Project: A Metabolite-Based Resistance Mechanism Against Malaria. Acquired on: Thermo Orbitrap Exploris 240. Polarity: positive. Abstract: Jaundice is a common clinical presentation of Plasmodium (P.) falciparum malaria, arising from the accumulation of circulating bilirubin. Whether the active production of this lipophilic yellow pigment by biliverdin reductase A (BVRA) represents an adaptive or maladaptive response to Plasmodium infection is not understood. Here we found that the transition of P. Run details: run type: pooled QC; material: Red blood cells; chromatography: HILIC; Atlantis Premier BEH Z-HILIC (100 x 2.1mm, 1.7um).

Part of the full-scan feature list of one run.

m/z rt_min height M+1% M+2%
843.1102 15.32 1.7e5 - -
888.4098 15.32 1.6e5 - -
885.6335 15.32 1.6e5 - -
756.4498 15.32 1.5e5 - -
422.0354 15.32 1.5e5 - -
798.3150 15.32 1.5e5 - -
813.2146 15.32 1.4e5 - -
779.8820 15.32 1.2e5 - -
892.1743 15.33 2.2e5 - -
894.3483 15.33 1.8e5 - -
797.6845 15.33 1.7e5 69 -
319.0718 15.33 1.5e5 - -
845.6627 15.33 1.4e5 - -
844.9413 15.33 1.3e5 87 -
846.3827 15.33 1.3e5 - -
893.5844 15.33 1.2e5 - -
759.8012 15.33 1.1e5 - -
800.3141 15.35 2.8e5 48 -
837.9414 15.35 2.7e5 - -
793.9457 15.35 1.9e5 - -
714.7251 15.35 1.5e5 - -
837.0532 15.35 1.4e5 - -
287.0803 15.35 8.5e4 - -
885.6861 15.36 2.4e5 - -
796.0523 15.36 2.2e5 - -
839.5534 15.36 2.0e5 - -
793.8923 15.36 1.7e5 - -
805.5295 15.36 1.6e5 - -
795.0003 15.36 1.2e5 - -
805.8459 15.36 1.1e5 - -
886.5269 15.36 1.0e5 - -
144.9565 15.36 8.3e4 - -
128.0703 15.36 7.9e4 - -
171.1489 15.38 2.8e5 - -
839.7764 15.38 2.0e5 - -
760.0985 15.38 2.0e5 - -
839.3861 15.38 1.9e5 - -
800.3670 15.38 1.6e5 - -
796.5792 15.38 1.5e5 - -
890.2330 15.38 1.4e5 - -
893.5287 15.39 3.0e5 - -
798.9989 15.39 2.5e5 - -
844.8306 15.39 2.0e5 - -
795.5258 15.39 2.0e5 - -
757.7020 15.39 1.8e5 - -
839.4995 15.39 1.7e5 90 -
813.0553 15.39 1.6e5 - -
795.1566 15.39 1.2e5 - -
838.3312 15.41 2.4e5 - -
802.4717 15.41 2.3e5 - -
885.5220 15.41 2.3e5 - -
850.4476 15.41 1.9e5 - -
892.4715 15.41 1.7e5 - -
843.1643 15.41 1.6e5 - -
794.4719 15.41 1.4e5 - -
756.9505 15.41 1.3e5 - -
795.2097 15.41 1.2e5 - -
886.2326 15.41 1.1e5 - -
799.5271 15.42 4.3e5 - -
839.3320 15.42 2.3e5 - -
794.0512 15.42 1.9e5 - -
760.0471 15.42 1.6e5 - -
758.1514 15.42 1.6e5 - -
754.4480 15.42 1.2e5 - -
849.3834 15.42 1.2e5 - -
845.3854 15.42 1.1e5 - -
849.3276 15.42 1.0e5 - -
890.2941 15.44 3.0e5 - -
888.3501 15.44 2.4e5 - -
805.6364 15.44 2.2e5 - -
889.4677 15.44 1.8e5 - -
758.4504 15.44 1.8e5 - -
805.7399 15.44 1.6e5 - -
886.3508 15.44 1.4e5 - -
836.3288 15.44 1.3e5 - -
895.4647 15.44 1.2e5 - -
887.9389 15.45 2.3e5 - -
794.3136 15.45 1.8e5 - -
793.1539 15.45 1.8e5 - -
723.1444 15.45 1.8e5 - -
892.7614 15.47 2.0e5 - -
839.9440 15.47 1.5e5 - -
723.2871 15.49 2.8e5 - -
838.0531 15.49 2.7e5 - -
721.5262 15.49 1.7e5 - -
846.6635 15.50 2.3e5 - -
723.4309 15.50 1.9e5 - -
892.5275 15.50 1.8e5 - -
795.6309 15.50 1.7e5 - -
793.2613 15.50 1.7e5 - -
846.5510 15.50 1.5e5 - -
838.6109 15.50 1.5e5 - -
802.6291 15.50 1.4e5 - -
836.9989 15.50 1.2e5 - -
892.9380 15.52 2.2e5 - -
843.0545 15.52 2.0e5 - -
887.1139 15.52 2.0e5 - -
758.3006 15.52 1.7e5 - -
889.4085 15.52 1.5e5 - -
885.6364 15.52 1.4e5 - -
